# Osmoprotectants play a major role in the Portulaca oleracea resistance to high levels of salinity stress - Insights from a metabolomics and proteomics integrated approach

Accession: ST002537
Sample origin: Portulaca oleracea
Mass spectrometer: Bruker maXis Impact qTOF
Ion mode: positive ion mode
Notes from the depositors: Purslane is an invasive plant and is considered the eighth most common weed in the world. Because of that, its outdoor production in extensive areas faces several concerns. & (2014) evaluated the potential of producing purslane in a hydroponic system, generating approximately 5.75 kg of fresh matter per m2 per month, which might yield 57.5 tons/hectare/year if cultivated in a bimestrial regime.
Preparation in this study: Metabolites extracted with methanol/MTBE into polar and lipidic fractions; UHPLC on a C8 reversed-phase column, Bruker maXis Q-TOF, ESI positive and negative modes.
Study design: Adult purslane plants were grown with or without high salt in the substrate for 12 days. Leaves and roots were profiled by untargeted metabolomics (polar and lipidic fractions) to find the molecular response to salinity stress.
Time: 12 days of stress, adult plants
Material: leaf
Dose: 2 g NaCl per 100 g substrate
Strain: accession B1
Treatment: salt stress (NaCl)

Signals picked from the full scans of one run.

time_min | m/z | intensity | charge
7.62 | 720.191 | 1.2e3 | -
7.62 | 739.538 | 9.7e2 | -
7.63 | 874.969 | 1.4e3 | -
7.63 | 397.273 | 1.0e3 | -
7.63 | 433.331 | 8.5e2 | -
7.63 | 878.818 | 8.4e2 | -
7.63 | 933.347 | 8.3e2 | -
7.63 | 855.957 | 8.1e2 | -
7.63 | 468.389 | 8.1e2 | -
7.64 | 482.406 | 1.1e3 | -
7.64 | 839.101 | 9.8e2 | -
7.64 | 763.605 | 9.4e2 | -
7.64 | 836.610 | 8.4e2 | -
7.65 | 470.333 | 1.1e3 | -
7.65 | 913.664 | 8.9e2 | -
7.65 | 751.537 | 8.6e2 | -
7.66 | 640.588 | 1.8e3 | 1
7.66 | 954.684 | 1.0e3 | 2
7.66 | 486.306 | 9.0e2 | -
7.67 | 896.642 | 1.2e3 | -
7.67 | 341.305 | 1.1e3 | -
7.67 | 868.123 | 9.9e2 | -
7.67 | 339.342 | 9.7e2 | -
7.67 | 345.140 | 8.9e2 | -
7.67 | 452.394 | 8.7e2 | -
7.68 | 339.289 | 9.8e2 | -
7.69 | 797.580 | 1.3e3 | -
7.69 | 836.275 | 8.6e2 | -
7.69 | 378.900 | 8.5e2 | -
7.69 | 888.573 | 8.2e2 | -
7.70 | 720.526 | 9.5e2 | -
7.70 | 925.663 | 8.6e2 | -
7.71 | 397.273 | 1.0e3 | -
7.72 | 300.897 | 8.3e2 | -
7.73 | 887.569 | 1.0e3 | -
7.73 | 489.806 | 9.6e2 | -
7.73 | 900.749 | 9.0e2 | -
7.74 | 345.133 | 8.6e2 | -
7.74 | 777.897 | 8.7e2 | 3
7.74 | 897.143 | 8.6e2 | -
